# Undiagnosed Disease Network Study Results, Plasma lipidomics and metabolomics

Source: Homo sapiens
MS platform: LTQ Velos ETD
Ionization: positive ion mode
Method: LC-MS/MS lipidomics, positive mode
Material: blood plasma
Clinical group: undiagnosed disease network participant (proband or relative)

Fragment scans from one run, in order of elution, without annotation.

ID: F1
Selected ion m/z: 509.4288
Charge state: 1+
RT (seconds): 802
# m/z	intensity
123.0863	2
154.0505	27
356.2746	100
357.3695	4
451.3727	5
478.4482	24
479.4195	2
491.4509	4
492.4243	3

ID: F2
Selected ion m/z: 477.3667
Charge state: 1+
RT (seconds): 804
# m/z	intensity
117.0663	4
156.0715	4
186.0452	10
196.9959	5
200.8757	4
203.2380	7
233.0841	10
243.0272	7
285.3207	26
301.0686	5
310.2305	15
319.1836	6
321.2760	4
335.2529	23
337.1267	15
357.1542	5
359.1929	12
375.2047	9
379.3567	7
389.1592	5
392.0283	11
393.1696	10
407.2094	6
417.0147	28
417.9851	12
419.3766	20
420.1448	7
421.1041	7
436.3546	9
441.3340	11
442.0161	8
445.4884	16
451.7784	6
458.4643	7
459.4971	100
460.3804	78

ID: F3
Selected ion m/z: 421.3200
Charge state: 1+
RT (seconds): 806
# m/z	intensity
146.9809	9
149.0231	100
150.0265	82
151.0275	31
155.0116	7
191.2218	5
220.8858	6
267.1164	5
321.1434	38

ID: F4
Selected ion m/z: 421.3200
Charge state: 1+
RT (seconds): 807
# m/z	intensity
127.0411	80
128.0137	80
129.0426	18
148.9704	29
149.9887	20
151.0306	13
155.0924	3
169.1820	2
275.1782	30
276.0967	92
277.1580	100
293.2213	13
294.1866	26
295.1134	46
338.8897	3
361.0753	4
385.3130	5
403.3694	7

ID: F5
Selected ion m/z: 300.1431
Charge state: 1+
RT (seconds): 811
# m/z	intensity
81.0134	11
102.0238	12
106.0667	34
107.1078	8
123.0241	18
141.0447	10
162.0859	4
181.1291	5
188.1941	8
198.0168	8
200.0943	9
202.1275	11
225.2563	16
231.1504	5
241.2831	29
256.8701	7
259.0266	27
283.2068	100

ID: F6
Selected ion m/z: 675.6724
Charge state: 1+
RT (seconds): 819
# m/z	intensity
184.0728	100
185.0765	29
186.0772	12
338.3411	4

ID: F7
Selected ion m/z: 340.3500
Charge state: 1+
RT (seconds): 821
# m/z	intensity
81.1141	2
97.1321	3
112.1059	3
123.0993	2
128.1323	3
136.1643	3
164.1940	2
178.2145	2
185.2326	2
199.2169	2
213.2640	3
228.2281	4
241.2917	3
256.2343	2
304.3201	8
321.7108	2
322.3794	16
323.3672	100

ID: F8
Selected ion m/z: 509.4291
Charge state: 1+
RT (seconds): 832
# m/z	intensity
122.9902	3
154.0514	31
338.3385	2
356.2474	100
357.2442	8
424.9105	3
449.3416	2
478.3085	30
479.2942	4
491.2095	4
492.3576	2

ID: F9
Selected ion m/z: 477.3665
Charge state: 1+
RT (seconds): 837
# m/z	intensity
123.1249	3
154.0872	11
182.1763	4
225.0689	12
239.1284	8
244.2279	8
274.1539	10
293.2006	4
319.2521	6
331.0409	5
337.1527	97
338.1399	14
339.1913	4
351.2156	7
357.2027	5
361.0700	8
392.7446	4
395.2342	5
399.2982	7
403.1355	7
405.9480	4
407.2842	13
417.0782	13
418.9604	36
419.8753	4
421.1897	5
432.7316	4
434.2665	5
435.5283	7
436.5177	8
441.1361	4
450.5073	4
458.3140	8
459.4505	100
460.3430	64
460.9517	15

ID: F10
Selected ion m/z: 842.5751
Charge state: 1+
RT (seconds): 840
# m/z	intensity
353.3618	9
406.4733	12
522.3727	11
542.3585	9
564.6069	7
659.8553	7
669.2976	6
757.4872	100
760.7074	5
782.2296	7
783.5376	32
784.6628	71
796.6705	6
809.3748	6
812.5023	5
825.0469	13

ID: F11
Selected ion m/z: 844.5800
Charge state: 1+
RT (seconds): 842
# m/z	intensity
264.2423	10
293.0543	8
425.3483	17
464.2681	8
490.5496	20
502.5451	24
504.4933	9
506.2817	14
520.4990	23
555.7711	7
569.2558	9
575.3222	10
626.5132	23
644.3622	10
659.4734	11
660.3967	13
661.4195	8
682.5114	11
709.0961	13
724.5738	8
727.2582	8
731.1725	14
732.6419	8
743.3903	17
744.5972	10
759.6112	48
760.2313	10
763.3817	10
764.6316	7
784.4580	27
785.5535	49
786.5159	100
797.5417	13
808.4777	9
826.5532	20
827.5403	24

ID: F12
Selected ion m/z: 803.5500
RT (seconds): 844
# m/z	intensity
184.0730	16
219.1737	100
220.1771	72
221.1803	19

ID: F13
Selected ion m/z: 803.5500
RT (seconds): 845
# m/z	intensity
203.0424	6
204.0927	5
219.1248	100
220.1332	74
221.1099	20
729.4988	4
730.3658	7
784.5543	3
785.6956	11
786.4280	29

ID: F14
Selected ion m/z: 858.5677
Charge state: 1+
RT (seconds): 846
# m/z	intensity
204.9296	6
306.8594	4
327.2519	4
422.1306	39
439.2504	4
455.2907	5
511.2206	5
524.4815	4
530.2214	8
575.2713	4
577.9882	7
579.9401	4
598.8221	3
604.2410	39
622.6034	6
625.9645	7
632.5187	4
640.2470	100
673.6788	12
678.4070	6
687.4456	3
722.0385	5
740.6055	4
742.8864	4
743.5224	5
763.9423	4
773.9396	22
798.5447	17
799.5887	11
800.5457	22
816.0447	3
820.4820	9
822.4601	46
836.7669	9
840.5350	25
841.5432	11

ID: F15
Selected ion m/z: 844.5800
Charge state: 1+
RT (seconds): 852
# m/z	intensity
184.1818	4
426.3789	7
484.1693	7
490.5919	3
502.3848	7
504.5047	4
520.6026	4
526.1773	3
545.3823	3
638.8572	6
643.3574	5
645.3651	3
658.4756	4
659.8151	6
701.3032	7
705.4058	7
715.2817	3
724.5045	100
726.2375	6
728.2056	8
734.6417	5
740.1295	3
742.2189	3
759.3626	24
760.3018	4
762.3416	3
782.3902	3
784.3165	3
785.5796	15
786.5200	5
788.3892	6
791.2773	4
797.3699	14
803.4866	4
808.9437	4
837.7627	3

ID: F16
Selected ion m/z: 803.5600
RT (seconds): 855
# m/z	intensity
181.0374	4
184.0727	66
185.0761	8
219.1737	100
220.1772	80
221.1803	19
274.9652	3
603.2713	5
637.6888	3
662.4501	8
736.4476	3

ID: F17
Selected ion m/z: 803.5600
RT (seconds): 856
# m/z	intensity
183.9891	5
203.0285	7
204.0499	5
219.0497	100
220.0249	80
221.1268	22
603.2117	3
618.3231	3
718.4739	2
721.4764	6
728.9661	5
730.3022	9
743.3811	5
744.3663	5
745.3560	3
759.1630	2
784.6288	4
786.0778	48
786.8176	2
803.5499	6

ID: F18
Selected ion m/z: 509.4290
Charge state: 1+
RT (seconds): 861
# m/z	intensity
123.0973	3
154.0952	28
356.2369	100
357.2379	5
478.4218	31
491.3763	3

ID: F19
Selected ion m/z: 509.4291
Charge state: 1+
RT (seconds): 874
# m/z	intensity
123.0816	2
154.0784	17
356.2893	54
357.2556	2
451.0886	1
478.3829	19
491.4716	2
509.4219	100

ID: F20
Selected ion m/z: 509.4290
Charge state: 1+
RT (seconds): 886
# m/z	intensity
123.0892	5
154.0550	25
356.2359	100
357.2986	5
478.3544	35
479.5315	3
491.5043	4

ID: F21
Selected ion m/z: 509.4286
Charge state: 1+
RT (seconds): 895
# m/z	intensity
123.0677	4
154.1215	34
356.1895	100
357.2481	7
478.3908	33
491.4468	4
492.3335	2

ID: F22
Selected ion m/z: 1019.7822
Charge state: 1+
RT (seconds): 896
# m/z	intensity
386.7241	5
400.9157	18
606.1050	12
663.0244	8
685.4194	6
701.5361	6
707.3580	4
709.1002	5
737.0945	7
764.0276	4
819.5534	4
879.3527	29
879.9595	5
881.4735	7
897.5129	8
901.6729	4
902.5629	8
903.7252	7
929.4300	5
934.3311	9
937.5755	19
943.6830	4
945.6221	8
956.4871	5
958.7101	9
959.4299	44
960.2389	8
961.3773	29
962.4203	11
965.7344	7
975.5734	4
981.5311	19
983.6023	100
988.2932	4
989.0024	7
1010.0276	9

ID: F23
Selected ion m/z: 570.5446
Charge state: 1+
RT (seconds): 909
# m/z	intensity
121.0442	4
123.1073	6
125.1317	3
135.0279	11
137.0560	7
149.0815	7
151.1140	3
153.1052	3
158.1220	4
163.0645	3
225.1443	46
272.3074	100
273.1751	4
328.3327	13
371.2644	5
496.5291	12
514.6168	4
553.3030	12

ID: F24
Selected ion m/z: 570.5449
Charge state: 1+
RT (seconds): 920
# m/z	intensity
121.0090	5
123.0940	6
125.0686	3
135.0412	9
137.0312	6
149.0673	6
151.1418	4
153.0482	4
158.1189	3
163.0708	2
172.1458	3
207.1649	4
225.1431	47
253.2911	2
254.2450	20
272.2677	100
328.3083	13
496.4722	11
514.3447	4
553.4287	3

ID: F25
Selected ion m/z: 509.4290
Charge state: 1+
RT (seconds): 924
# m/z	intensity
123.0659	3
154.1175	32
356.2213	100
357.2378	7
478.4149	26
479.4797	4

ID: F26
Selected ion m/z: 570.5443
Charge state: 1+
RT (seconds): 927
# m/z	intensity
121.0322	6
123.0448	6
125.0850	3
135.0075	10
137.0329	6
149.1302	5
151.0813	4
152.9962	4
158.1779	5
163.0254	4
165.1617	2
172.0578	4
207.1852	4
225.1452	44
226.0581	3
254.2781	20
271.2844	8
272.2888	100
328.2990	13
496.4799	11
514.2426	13
553.4854	2

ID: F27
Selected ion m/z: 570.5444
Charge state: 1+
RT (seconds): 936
# m/z	intensity
121.0766	8
123.0443	7
125.0780	4
135.0431	10
137.0414	5
149.0696	10
151.1077	5
153.0516	4
158.1534	4
163.1656	4
207.1224	5
225.1736	51
254.3098	23
271.3344	7
272.2989	100
273.1964	2
328.3794	13
496.5200	10
514.4277	3

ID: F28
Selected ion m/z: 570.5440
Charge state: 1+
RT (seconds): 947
# m/z	intensity
120.9886	6
123.0258	5
125.0868	3
134.9631	15
137.0526	5
149.0432	7
151.0518	5
153.1035	3
158.0710	3
162.9923	3
207.0953	4
225.1467	47
254.2536	22
271.3115	7
272.2442	100
328.2751	14
496.4883	12
514.5364	2

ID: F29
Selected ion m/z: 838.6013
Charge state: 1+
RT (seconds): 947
# m/z	intensity
380.2788	3
502.3942	2
522.5405	3
557.3862	3
558.3672	3
653.5963	9
698.3697	5
738.8319	2
756.4725	2
773.6735	2
779.6385	9
780.5703	100
802.4625	87
803.3848	5
820.6344	11
821.5320	4

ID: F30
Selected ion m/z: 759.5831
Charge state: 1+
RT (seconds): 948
# m/z	intensity
184.0570	25
282.1068	8
283.1910	8
317.1961	8
359.2559	4
385.3335	5
415.0613	4
467.3864	5
468.9301	5
493.5246	16
497.1003	5
503.2506	5
504.2590	5
505.2679	5
526.4395	10
570.4765	14
571.5948	4
572.6452	20
574.6963	14
615.2437	4
618.7314	5
635.3974	23
640.4410	4
670.3273	4
677.6494	8
688.2983	8
698.2072	13
699.5756	33
700.5143	26
701.4048	9
730.1860	13
741.6942	26
742.5430	23
750.3932	5
751.2989	5
759.5830	100

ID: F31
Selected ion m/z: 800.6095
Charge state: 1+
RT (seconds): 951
# m/z	intensity
95.0860	4
96.0937	3
138.1515	4
139.9052	3
146.9814	33
184.0728	100
185.0769	9
233.8896	3
270.0000	3
333.7678	4
344.2259	4
500.3152	7
501.3263	4
502.3234	6
520.2944	5
526.8171	3
570.5128	5
595.4670	13
603.8757	3
617.4514	89
640.4741	4
712.4816	24
713.4902	30
741.4482	7
763.8110	5

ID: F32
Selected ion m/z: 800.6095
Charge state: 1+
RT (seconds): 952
# m/z	intensity
184.1327	5
231.0001	2
501.2687	2
502.2724	5
521.3289	3
570.6270	3
617.4733	14
627.3053	2
646.5316	4
712.4880	6
713.5119	15
741.3600	100
742.4182	7
781.8843	3
800.5991	8

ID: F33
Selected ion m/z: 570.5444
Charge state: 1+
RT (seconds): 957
# m/z	intensity
121.0035	4
123.0117	5
135.0071	12
137.0465	4
149.0268	7
151.1106	5
153.1860	4
158.1789	3
163.0875	4
165.1244	2
172.1643	3
177.1512	2
207.2448	3
225.1552	43
253.2136	3
271.2579	10
272.2291	100
283.3043	3
328.2293	15
330.3488	2
371.2135	3
496.4706	11
552.5965	4
553.3279	6

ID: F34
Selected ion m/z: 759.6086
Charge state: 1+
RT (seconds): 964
# m/z	intensity
184.0040	58
186.0000	14
197.1138	10
206.1207	21
284.0873	11
424.2416	6
441.1259	9
451.1741	10
461.6568	7
487.1884	28
488.3167	16
497.3379	10
500.3520	39
503.2491	24
504.0290	20
517.3950	10
523.1197	7
574.3727	29
576.4377	91
577.6600	6
618.2335	29
620.0914	37
621.2283	77
629.3550	12
664.3458	11
699.7429	11
700.5430	100
701.4235	56
715.4491	17
723.4559	67
724.6266	40
729.7612	25
740.7472	18
741.5084	78
742.5317	34
743.5696	13

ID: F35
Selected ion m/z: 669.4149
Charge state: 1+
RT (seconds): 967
# m/z	intensity
274.2971	3
333.3532	7
366.3499	2
427.3175	2
461.4651	2
487.4524	2
539.4715	3
543.3110	7
544.4466	8
545.8605	6
548.4328	2
557.4549	3
581.3602	3
611.2433	100
651.4662	18
652.6679	3

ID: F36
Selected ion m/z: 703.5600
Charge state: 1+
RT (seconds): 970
# m/z	intensity
184.0095	100
185.0108	29
186.0164	11
685.5414	9

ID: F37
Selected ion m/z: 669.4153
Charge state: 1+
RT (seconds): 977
# m/z	intensity
205.2553	11
215.0855	6
283.2294	4
303.2494	2
311.2039	9
324.0736	2
345.2405	2
368.3701	3
370.1714	6
372.1377	3
388.8618	2
407.3631	4
429.1918	2
441.2477	3
442.4857	3
469.8015	2
510.9418	3
517.1156	4
527.4289	10
542.1865	5
545.3013	3
582.5758	3
595.4906	2
610.2614	39
611.3084	100
624.3392	2
626.2568	3
637.4060	25
639.5385	4
651.4529	4
652.3488	12
653.2600	6

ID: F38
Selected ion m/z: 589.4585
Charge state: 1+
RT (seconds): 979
# m/z	intensity
137.1270	4
163.0460	3
167.1941	4
177.9575	3
196.9268	3
231.1878	2
263.2230	4
265.9102	2
277.3226	4
289.3444	3
307.1859	7
309.1639	2
346.2905	3
353.3367	3
358.6837	3
376.2614	3
387.2038	3
459.2308	2
477.5064	3
507.9813	4
521.3718	7
528.4525	3
529.2815	4
531.3993	100
533.4808	4
545.7540	6
553.5558	10
554.3437	2
559.4448	5
562.7701	4
569.6360	4
571.3365	18
572.3088	3

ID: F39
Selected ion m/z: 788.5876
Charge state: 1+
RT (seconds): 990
# m/z	intensity
120.8850	3
120.9592	3
147.8926	3
184.0729	100
258.9749	4
260.7130	3
297.7570	3
328.8587	3
450.2972	4
502.3259	9
521.9699	4
663.2056	3
783.0130	3

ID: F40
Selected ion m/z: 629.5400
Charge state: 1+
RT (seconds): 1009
# m/z	intensity
203.1004	3
204.0901	3
269.1389	5
270.1611	6
271.1409	2
341.2535	70
342.2137	100
343.2025	38
344.2355	3
396.2487	2
